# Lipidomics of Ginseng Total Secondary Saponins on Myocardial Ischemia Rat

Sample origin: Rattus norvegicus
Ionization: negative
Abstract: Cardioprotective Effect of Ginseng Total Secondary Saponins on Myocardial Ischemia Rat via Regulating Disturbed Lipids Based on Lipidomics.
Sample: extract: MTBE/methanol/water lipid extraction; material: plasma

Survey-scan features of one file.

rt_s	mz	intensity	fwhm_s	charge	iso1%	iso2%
1385	816.533	1.6e3	10	-	-	-
1386	941.641	2.3e3	31	-	-	-
1386	713.457	1.5e3	20	-	-	-
1386	855.581	1.4e3	16	-	-	-
1386	713.441	1.2e3	12	-	-	-
1386	832.611	1.1e3	7	-	-	-
1389	717.478	1.7e3	35	-	-	-
1390	821.567	1.0e3	7	-	-	-
1391	805.581	2.7e3	12	-	-	-
1394	886.555	2.1e3	9	-	-	-
1394	829.582	1.5e3	12	-	-	-
1396	816.532	2.0e3	7	-	-	-
1399	717.480	2.3e3	8	-	-	-
1399	804.565	1.7e3	35	-	-	-
1400	601.394	2.9e3	13	-	-	-
1400	898.581	2.1e3	55	-	-	-
1401	844.565	2.3e3	38	-	-	-
1405	836.567	1.6e3	26	-	-	-
1405	678.502	1.4e3	15	-	-	-
1406	568.363	1.4e3	14	-	-	-
1408	844.565	2.2e3	4	-	-	-
1408	855.581	1.0e3	4	-	-	-
1409	820.565	2.1e3	17	-	-	-
1409	966.662	2.0e3	9	-	-	-
1411	922.583	1.5e3	8	-	-	-
1413	816.532	1.9e3	9	-	-	-
1415	713.459	1.8e3	8	-	-	-
1417	791.491	2.1e3	33	-	-	-
1418	717.478	2.2e3	25	-	-	-
1418	966.665	1.4e3	8	-	-	-
1420	886.555	1.5e3	16	-	-	-
1421	844.565	1.8e3	11	-	-	-
1421	857.614	1.6e3	48	-	-	-
1422	855.582	2.5e3	16	-	-	-
1430	816.533	2.0e3	10	-	-	-
1430	845.569	1.5e3	11	-	-	-
